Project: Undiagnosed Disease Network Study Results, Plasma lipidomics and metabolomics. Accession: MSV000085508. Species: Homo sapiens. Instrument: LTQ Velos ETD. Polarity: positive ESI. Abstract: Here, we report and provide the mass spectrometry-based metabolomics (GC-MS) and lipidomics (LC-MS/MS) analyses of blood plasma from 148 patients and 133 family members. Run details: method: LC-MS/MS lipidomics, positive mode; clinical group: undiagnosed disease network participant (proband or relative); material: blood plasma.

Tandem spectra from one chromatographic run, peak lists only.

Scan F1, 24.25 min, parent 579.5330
123.152; 175
137.073; 211
151.064; 127
153.174; 52
165.177; 79
239.204; 999
249.223; 186
267.238; 828
301.108; 358
323.350; 41
560.700; 59
561.536; 52

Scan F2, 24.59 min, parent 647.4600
347.187; 30
385.225; 51
441.265; 440
591.413; 147
647.467; 999

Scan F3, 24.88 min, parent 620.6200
250.276; 70
251.269; 61
264.318; 425
265.263; 391
266.254; 60
282.279; 50
283.276; 49
589.620; 140
590.602; 48
601.640; 999
602.583; 357

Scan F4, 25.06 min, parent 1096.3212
120.966; 682
184.073; 999
195.867; 656
204.960; 730
345.399; 676
440.713; 768
517.702; 689
552.102; 679
562.976; 776
773.951; 800
864.938; 803
916.416; 706
1006.640; 755
1015.429; 656

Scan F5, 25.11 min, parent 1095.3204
785.853; 283
786.698; 513
813.557; 501
814.540; 999
815.609; 280
1035.627; 237
1036.683; 408
1037.779; 503
1038.569; 263
1075.956; 364
1077.101; 264
1077.862; 587
1078.870; 431
1079.893; 225

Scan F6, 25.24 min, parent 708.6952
632.630; 540
648.686; 43
650.015; 106
650.683; 999
673.606; 49
690.527; 264
691.491; 128

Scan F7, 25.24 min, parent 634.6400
252.269; 103
253.272; 116
264.268; 773
265.272; 999
266.274; 281
282.279; 185
283.282; 235
284.285; 70
368.388; 51
616.635; 106
634.643; 51

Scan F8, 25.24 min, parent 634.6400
264.323; 457
265.270; 509
266.235; 185
282.285; 71
283.284; 71
369.412; 44
603.686; 90
604.678; 152
614.914; 46
615.774; 602
616.657; 999

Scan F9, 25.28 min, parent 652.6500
264.270; 95
265.272; 116
280.298; 150
284.295; 90
298.310; 330
309.278; 358
354.372; 88
634.649; 999

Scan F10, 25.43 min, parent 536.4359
346.299; 59
375.343; 64
387.318; 84
399.334; 113
411.355; 54
412.317; 59
425.353; 63
442.440; 95
444.369; 999
453.356; 49
454.368; 84
467.372; 528
493.409; 69
521.421; 92

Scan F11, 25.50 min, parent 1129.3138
147.065; 462
149.045; 482
207.032; 370
221.084; 999
225.043; 302
266.998; 314
281.051; 786
341.017; 680
342.018; 307
343.016; 269
355.070; 716
357.066; 234
359.029; 277
401.266; 268

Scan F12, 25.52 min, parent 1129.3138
147.065; 412
149.045; 435
207.032; 391
221.084; 999
225.043; 371
266.999; 267
281.051; 973
282.051; 272
299.062; 272
341.017; 924
342.018; 329
355.069; 813
356.071; 297
359.028; 262

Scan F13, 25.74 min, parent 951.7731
124.833; 45
184.073; 999
185.077; 95
210.007; 50
264.269; 98
265.272; 135
272.249; 49
391.745; 42
412.821; 44
508.249; 51
585.451; 49
710.679; 78
834.670; 68
893.730; 64

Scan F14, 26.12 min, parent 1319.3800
1201.303; 329
1212.394; 174
1242.927; 410
1256.316; 151
1259.037; 467
1260.354; 424
1261.251; 186
1268.162; 249
1283.071; 440
1284.512; 301
1296.731; 318
1301.473; 999
1302.358; 363
1303.822; 171

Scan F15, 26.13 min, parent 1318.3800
725.534; 105
731.694; 116
1078.149; 219
1201.023; 173
1236.480; 225
1258.071; 421
1260.431; 216
1266.699; 302
1268.077; 118
1282.128; 153
1285.147; 111
1300.370; 999
1301.891; 472
1316.789; 168

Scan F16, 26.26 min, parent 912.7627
601.498; 999
613.474; 46
895.123; 77
895.753; 554

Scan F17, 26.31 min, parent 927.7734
157.982; 89
184.073; 318
391.888; 94
464.861; 87
536.517; 87
599.492; 137
621.481; 100
622.503; 164
623.501; 132
624.497; 110
645.481; 143
646.483; 202
769.593; 222
910.660; 999

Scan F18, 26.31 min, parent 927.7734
601.582; 147
645.505; 193
646.477; 256
647.444; 189
674.560; 206
675.573; 167
740.628; 255
741.487; 144
769.657; 394
785.541; 209
881.707; 233
908.819; 209
909.820; 509
910.643; 999

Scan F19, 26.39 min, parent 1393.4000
639.757; 175
1119.220; 130
1131.833; 222
1218.275; 212
1263.564; 206
1277.976; 190
1308.320; 287
1328.336; 356
1333.345; 415
1339.687; 210
1349.447; 323
1358.064; 204
1374.933; 713
1375.946; 999

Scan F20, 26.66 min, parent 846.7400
546.454; 48
547.459; 143
548.464; 310
549.453; 302
573.503; 51
574.499; 148
575.474; 160
599.519; 40
600.502; 180
601.511; 241
811.723; 74
828.915; 98
829.737; 999

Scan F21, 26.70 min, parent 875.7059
573.490; 89
595.477; 999
596.382; 98
599.508; 52
621.508; 615
622.487; 56

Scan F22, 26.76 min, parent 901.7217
599.582; 72
621.563; 999
622.411; 157

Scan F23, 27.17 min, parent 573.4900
135.084; 167
149.116; 150
163.141; 149
237.228; 513
245.255; 277
263.248; 571
311.283; 430
317.261; 170
319.268; 999
337.299; 242
481.520; 180
499.535; 440
517.490; 425
555.509; 139

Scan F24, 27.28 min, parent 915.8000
123.903; 600
195.169; 615
356.077; 586
464.334; 636
576.654; 625
585.459; 566
611.501; 910
633.494; 999
635.499; 809
672.349; 568
718.168; 632
745.701; 720
764.721; 583
846.589; 624

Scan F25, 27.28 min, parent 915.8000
585.548; 320
611.500; 999
623.563; 271
633.348; 697
634.431; 399
635.604; 737
636.564; 345
645.482; 369
647.529; 691
659.556; 474
673.547; 382
855.806; 361
897.780; 248
898.824; 253

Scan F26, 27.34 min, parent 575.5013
135.063; 97
149.093; 110
163.109; 107
175.162; 89
239.204; 288
245.216; 189
263.211; 470
313.244; 438
314.243; 98
318.293; 91
319.261; 747
339.298; 133
501.470; 130
575.507; 999

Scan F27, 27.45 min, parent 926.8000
576.660; 118
577.649; 163
578.598; 250
603.642; 86
604.622; 146
625.687; 111
626.641; 286
627.613; 146
628.628; 89
651.672; 122
652.651; 357
653.618; 146
909.044; 999
909.844; 498

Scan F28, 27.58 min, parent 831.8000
523.502; 127
524.476; 353
525.470; 342
549.560; 72
570.597; 232
571.587; 824
572.557; 999
575.490; 162
577.489; 53
603.569; 47
814.913; 106

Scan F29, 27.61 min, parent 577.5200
135.094; 56
137.116; 45
149.125; 47
239.219; 214
247.221; 107
263.256; 73
264.250; 75
265.237; 450
313.263; 125
319.255; 87
320.275; 117
321.303; 91
503.501; 62
577.523; 999

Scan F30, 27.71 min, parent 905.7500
601.558; 92
603.572; 110
604.528; 92
605.541; 69
606.611; 42
621.509; 174
623.530; 999
625.524; 709
649.533; 50
887.742; 128

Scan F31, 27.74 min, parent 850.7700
549.487; 49
550.511; 105
551.510; 346
552.499; 700
553.480; 743
575.529; 242
576.508; 789
577.483; 999
578.496; 91
579.482; 91
833.768; 167

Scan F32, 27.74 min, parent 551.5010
123.069; 56
125.094; 29
137.073; 50
151.133; 37
165.186; 27
221.180; 53
239.202; 562
495.259; 34
551.496; 999

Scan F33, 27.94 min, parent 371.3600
135.089; 363
161.137; 396
176.181; 363
204.206; 425
216.183; 529
230.211; 368
234.245; 394
243.242; 528
244.209; 999
258.222; 612
259.226; 420
260.233; 586
274.283; 504
288.281; 657

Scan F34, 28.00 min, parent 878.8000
95.085; 50
109.101; 41
265.252; 98
266.255; 77
577.518; 273
578.522; 950
579.525; 999
603.534; 117
604.538; 488
605.541; 591

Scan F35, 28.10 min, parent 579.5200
135.112; 157
149.174; 110
239.223; 588
240.254; 398
247.274; 225
248.264; 227
265.263; 979
266.249; 999
267.239; 106
313.330; 186
314.305; 189
321.291; 156
322.298; 184
504.513; 197

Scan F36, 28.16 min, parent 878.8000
576.603; 102
577.556; 400
578.548; 999
579.513; 959
580.486; 127
581.501; 123
603.546; 161
604.534; 621
605.510; 707
861.763; 281

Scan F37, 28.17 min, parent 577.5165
121.147; 59
123.084; 56
135.045; 121
137.159; 77
149.154; 80
151.177; 100
165.111; 56
221.204; 53
239.222; 483
247.243; 236
265.185; 999
313.258; 273
321.245; 166
503.585; 119

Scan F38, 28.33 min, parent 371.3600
161.141; 362
190.153; 313
204.187; 311
215.206; 353
216.217; 456
230.198; 318
234.217; 363
243.233; 514
244.227; 999
258.225; 630
259.227; 349
260.215; 714
274.265; 560
288.270; 572

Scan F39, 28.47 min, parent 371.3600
161.163; 370
162.145; 394
190.180; 403
204.217; 417
216.210; 469
230.193; 378
234.208; 440
243.217; 415
244.235; 999
258.278; 663
259.255; 372
260.281; 600
274.274; 483
288.292; 552

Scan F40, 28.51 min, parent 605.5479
135.076; 35
137.092; 25
149.141; 30
151.113; 29
165.197; 22
247.240; 96
249.230; 27
265.220; 402
266.233; 47
267.220; 133
321.280; 71
341.311; 101
531.508; 49
605.543; 999

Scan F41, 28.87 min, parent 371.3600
135.179; 314
147.172; 311
161.195; 374
162.202; 308
204.240; 338
216.247; 382
230.226; 320
234.269; 330
243.274; 485
244.245; 999
258.257; 623
260.276; 587
274.309; 491
288.323; 531

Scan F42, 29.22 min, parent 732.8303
732.554; 5
732.602; 6
732.832; 999
733.041; 5
733.087; 6
733.146; 6
733.209; 6
733.267; 5
733.327; 5

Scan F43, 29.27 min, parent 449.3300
99.105; 269
141.087; 999
142.152; 458
143.125; 219
289.134; 466
290.155; 935
291.184; 927
291.983; 192
293.049; 211
309.248; 280
389.248; 211
391.227; 205
393.043; 395
431.256; 743

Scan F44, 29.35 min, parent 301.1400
171.074; 206
185.154; 197
187.176; 95
245.073; 999
260.081; 86

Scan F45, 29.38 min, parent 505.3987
253.019; 352
271.032; 134
320.847; 131
329.193; 122
335.270; 208
349.134; 121
445.136; 457
445.980; 200
447.067; 547
469.290; 268
486.584; 219
487.384; 999
488.239; 431
497.088; 501

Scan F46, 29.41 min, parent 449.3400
149.023; 253
150.027; 147
231.983; 380
232.984; 512
249.992; 180
250.995; 436
288.044; 423
289.047; 999
293.005; 328
306.055; 202
307.058; 516
311.012; 130
318.986; 177
413.011; 98

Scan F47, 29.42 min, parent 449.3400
99.096; 177
141.074; 999
289.050; 265
290.166; 718
291.156; 976
291.974; 176
293.015; 479
308.246; 369
309.305; 302
389.219; 358
391.154; 321
393.136; 618
431.359; 497
432.303; 217

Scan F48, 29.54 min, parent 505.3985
252.949; 275
311.331; 98
321.028; 102
329.281; 103
386.884; 151
431.347; 104
445.153; 220
446.182; 135
447.166; 506
469.442; 191
487.464; 999
488.433; 329
489.433; 90
496.864; 192

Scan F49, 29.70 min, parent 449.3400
149.023; 378
150.027; 174
231.983; 259
232.984; 456
249.993; 177
250.995; 266
288.044; 263
289.047; 999
292.005; 134
293.004; 244
306.056; 139
307.057; 565
311.017; 134
318.984; 223

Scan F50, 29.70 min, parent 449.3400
85.050; 448
99.110; 197
141.168; 878
142.156; 436
143.053; 240
289.144; 323
290.123; 554
291.118; 999
293.069; 225
308.248; 460
309.100; 337
391.045; 368
393.098; 506
431.232; 426

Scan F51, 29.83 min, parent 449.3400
149.023; 265
150.026; 278
169.966; 199
231.981; 303
232.983; 654
249.994; 183
250.994; 377
288.042; 224
289.047; 999
290.049; 186
292.003; 164
293.005; 375
307.058; 830
318.982; 261

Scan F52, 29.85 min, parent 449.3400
141.108; 939
142.186; 596
289.140; 323
290.163; 906
291.174; 946
292.035; 205
292.987; 357
308.270; 200
309.207; 395
319.074; 236
389.108; 295
391.342; 323
393.161; 727
431.302; 999

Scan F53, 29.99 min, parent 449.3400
149.023; 264
150.026; 205
169.966; 141
231.983; 200
232.984; 608
249.993; 253
250.994; 305
288.045; 356
289.046; 999
292.004; 150
293.007; 333
306.054; 246
307.057; 538
318.984; 207

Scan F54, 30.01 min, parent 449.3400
141.145; 999
142.104; 659
143.107; 228
289.185; 213
290.223; 789
291.277; 666
292.055; 192
293.058; 197
308.251; 269
309.260; 217
389.228; 447
391.090; 358
393.085; 434
431.405; 464

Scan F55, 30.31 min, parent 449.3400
149.023; 297
150.027; 206
231.982; 258
232.983; 486
249.993; 152
250.992; 305
288.044; 235
289.046; 999
292.003; 106
293.006; 278
307.057; 566
311.014; 117
317.981; 112
318.985; 203

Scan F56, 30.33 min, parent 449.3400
85.119; 161
141.077; 465
142.167; 529
143.182; 134
289.248; 430
290.121; 571
291.096; 999
293.081; 195
308.183; 167
309.228; 427
389.200; 159
391.015; 214
392.945; 477
431.270; 569

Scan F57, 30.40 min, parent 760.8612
760.502; 5
760.569; 6
760.625; 5
760.863; 999
761.078; 6
761.137; 7
761.201; 7
761.263; 6
761.328; 6

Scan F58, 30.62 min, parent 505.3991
253.049; 274
329.275; 214
386.834; 380
387.894; 191
417.421; 229
445.308; 576
446.077; 176
447.288; 774
463.315; 229
486.816; 184
487.486; 999
488.465; 454
496.882; 344
497.489; 218

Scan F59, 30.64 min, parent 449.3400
104.917; 84
149.023; 306
150.027; 218
169.966; 140
231.981; 370
232.983; 468
250.995; 373
288.045; 396
289.046; 999
290.049; 112
293.004; 332
306.054; 144
307.057; 456
318.985; 198

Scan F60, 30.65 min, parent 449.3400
85.069; 371
99.072; 344
141.073; 999
142.167; 679
289.166; 485
290.168; 782
291.100; 961
292.953; 352
308.154; 323
309.141; 422
389.159; 423
391.174; 492
393.134; 656
431.264; 636

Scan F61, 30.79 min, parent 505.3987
387.099; 247
389.183; 141
417.258; 183
420.978; 194
423.117; 186
445.188; 544
446.531; 418
447.269; 489
447.939; 177
460.457; 128
469.267; 217
487.267; 999
488.304; 626
496.955; 594

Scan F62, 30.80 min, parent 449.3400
149.023; 333
150.026; 171
231.983; 310
232.983; 396
249.994; 219
250.995; 301
288.045; 324
289.046; 999
292.002; 194
293.004; 321
307.056; 604
311.021; 142
318.985; 237
336.994; 144

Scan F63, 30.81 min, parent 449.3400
99.081; 414
141.105; 616
143.155; 288
289.074; 350
290.168; 931
291.187; 999
293.048; 234
308.188; 204
309.149; 387
392.206; 179
393.098; 473
413.173; 133
431.374; 346
432.297; 144

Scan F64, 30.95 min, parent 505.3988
252.996; 219
329.345; 184
379.355; 165
385.076; 137
386.754; 420
423.184; 151
445.114; 699
446.047; 153
447.122; 774
463.328; 129
486.400; 142
487.372; 999
488.409; 522
496.933; 691

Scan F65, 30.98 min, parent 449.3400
149.023; 462
150.027; 206
231.982; 359
232.984; 502
249.993; 187
250.993; 339
288.045; 414
289.046; 999
293.006; 336
306.057; 111
307.057; 582
318.983; 275
336.996; 110
411.909; 111

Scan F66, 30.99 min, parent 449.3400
85.106; 153
99.059; 291
141.106; 785
142.135; 438
289.191; 169
290.203; 999
291.059; 688
293.026; 258
308.233; 264
309.316; 166
391.096; 151
393.089; 640
393.968; 169
431.311; 325

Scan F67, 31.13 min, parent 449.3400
149.022; 262
150.026; 211
165.194; 115
231.982; 333
232.984; 407
249.991; 167
250.994; 327
288.043; 226
289.047; 999
290.048; 153
293.007; 275
306.054; 183
307.056; 649
318.985; 264

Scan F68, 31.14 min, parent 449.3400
100.127; 180
141.131; 999
142.161; 822
289.051; 688
290.116; 998
291.128; 776
292.960; 281
308.118; 300
309.245; 383
389.194; 617
390.912; 236
393.110; 506
431.077; 394
432.146; 306

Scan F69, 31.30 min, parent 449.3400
149.023; 342
150.027; 294
169.966; 171
231.981; 321
232.984; 488
249.992; 316
250.993; 526
288.044; 426
289.046; 999
293.005; 283
306.058; 194
307.057; 716
311.014; 169
318.984; 247

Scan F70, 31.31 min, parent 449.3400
141.123; 766
289.121; 584
290.233; 999
291.176; 740
293.067; 219
308.229; 403
309.316; 229
349.322; 153
389.185; 311
391.153; 414
392.282; 158
393.117; 553
431.405; 534
432.248; 155

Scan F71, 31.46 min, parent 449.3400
149.023; 309
150.026; 145
153.937; 102
231.982; 326
232.983; 497
249.991; 115
250.994; 311
274.793; 102
288.044; 218
289.046; 999
293.004; 297
306.056; 122
307.058; 512
318.984; 260

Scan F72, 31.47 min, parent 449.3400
85.105; 450
289.219; 467
290.178; 489
291.135; 999
292.093; 188
293.055; 340
308.176; 403
309.248; 434
388.875; 260
391.191; 394
391.908; 214
393.168; 343
413.223; 147
431.406; 525

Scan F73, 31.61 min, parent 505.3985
329.266; 194
386.719; 172
388.023; 157
423.077; 132
445.394; 364
446.413; 185
447.200; 409
447.900; 145
469.324; 179
486.476; 174
487.396; 719
488.345; 284
496.753; 214
505.404; 999

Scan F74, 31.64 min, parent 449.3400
149.023; 366
150.026; 250
231.982; 268
232.984; 495
249.993; 189
250.995; 248
288.045; 293
289.046; 999
293.005; 332
306.057; 170
307.056; 444
311.019; 112
317.978; 144
318.985; 238

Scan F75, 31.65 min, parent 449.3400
141.163; 828
142.118; 453
143.007; 266
289.191; 161
290.135; 999
291.165; 974
292.085; 189
293.079; 331
308.190; 245
309.242; 357
389.029; 259
391.365; 222
393.073; 695
431.348; 431

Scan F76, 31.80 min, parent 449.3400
149.023; 446
150.026; 139
231.983; 360
232.983; 513
249.993; 223
250.994; 440
288.045; 330
289.046; 999
292.001; 205
293.006; 269
306.056; 190
307.057; 614
317.982; 135
318.986; 206

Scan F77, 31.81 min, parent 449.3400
141.120; 558
142.157; 436
289.237; 141
290.128; 463
291.188; 454
308.204; 227
309.095; 172
389.007; 172
390.233; 128
391.117; 156
393.006; 264
431.136; 364
432.202; 188
449.336; 999

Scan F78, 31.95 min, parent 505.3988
253.061; 226
329.351; 181
386.817; 245
393.473; 138
431.337; 134
445.066; 801
446.065; 226
447.077; 614
448.015; 189
461.037; 142
469.425; 178
487.472; 999
488.373; 435
497.212; 344

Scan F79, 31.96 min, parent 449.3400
149.023; 350
150.027; 236
169.966; 182
231.982; 338
232.983; 473
250.994; 273
288.043; 258
289.045; 999
293.004; 175
306.053; 153
307.056; 347
311.016; 125
318.985; 245
336.996; 114

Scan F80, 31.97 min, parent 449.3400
141.134; 400
142.121; 297
289.072; 269
290.168; 377
291.119; 553
292.907; 145
308.258; 159
309.210; 95
389.198; 127
390.738; 175
391.675; 184
393.036; 298
431.327; 277
449.346; 999

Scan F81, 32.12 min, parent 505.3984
329.296; 249
385.063; 263
386.919; 385
389.912; 180
429.072; 184
445.290; 572
446.145; 201
447.055; 644
447.964; 220
469.388; 350
487.298; 999
488.170; 646
496.729; 441
497.449; 166

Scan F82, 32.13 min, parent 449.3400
149.023; 277
150.026; 215
231.981; 330
232.984; 492
249.992; 218
250.994; 269
288.044; 321
289.046; 999
292.000; 178
293.005; 338
306.056; 182
307.057; 594
311.018; 223
318.982; 219

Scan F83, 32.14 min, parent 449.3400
141.181; 730
142.162; 701
289.255; 227
290.152; 999
291.201; 643
292.075; 172
293.031; 415
308.207; 218
309.315; 342
389.215; 276
391.084; 451
393.118; 427
405.039; 179
431.324; 690

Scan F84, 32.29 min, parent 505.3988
253.034; 202
329.347; 304
386.880; 364
388.985; 217
417.239; 189
419.971; 183
423.104; 261
445.268; 681
447.097; 775
447.918; 208
469.409; 207
487.330; 999
488.296; 389
497.141; 496

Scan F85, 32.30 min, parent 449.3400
149.023; 388
150.026; 163
187.978; 130
231.981; 205
232.983; 548
249.994; 179
250.994; 285
288.044; 411
289.046; 999
292.002; 135
293.005; 425
307.057; 610
311.014; 150
318.984; 244

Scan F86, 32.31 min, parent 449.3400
99.094; 309
142.170; 999
143.113; 304
290.134; 783
291.202; 842
293.108; 245
308.129; 317
309.202; 277
389.136; 478
391.021; 293
392.043; 221
393.119; 384
431.458; 528
433.051; 272

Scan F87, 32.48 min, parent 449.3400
149.023; 318
150.026; 207
170.968; 113
231.981; 277
232.983; 456
249.992; 256
250.994; 350
288.044; 350
289.047; 999
293.004; 323
306.056; 132
307.056; 576
311.015; 147
318.985; 300

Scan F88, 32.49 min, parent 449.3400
99.135; 193
141.118; 763
142.169; 583
289.360; 312
290.187; 999
291.186; 882
293.035; 270
308.233; 358
309.230; 189
349.107; 204
389.336; 264
391.198; 385
393.179; 354
431.387; 503

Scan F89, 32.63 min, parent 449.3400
149.023; 427
150.027; 308
231.982; 361
232.984; 676
249.994; 204
250.994; 366
288.045; 375
289.046; 999
292.000; 148
293.005; 316
306.054; 281
307.057; 721
317.980; 169
318.984; 289

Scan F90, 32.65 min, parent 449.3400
85.105; 422
99.139; 224
142.178; 719
289.308; 267
290.146; 866
291.211; 999
292.979; 224
309.205; 391
389.287; 421
390.158; 236
391.191; 273
391.996; 226
393.092; 399
431.293; 548

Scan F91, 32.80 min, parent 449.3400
149.024; 295
150.026; 229
169.966; 133
231.982; 366
232.984; 509
249.992; 261
250.994; 325
288.045; 335
289.047; 999
292.003; 152
293.004; 256
306.056; 153
307.057; 483
318.984; 263
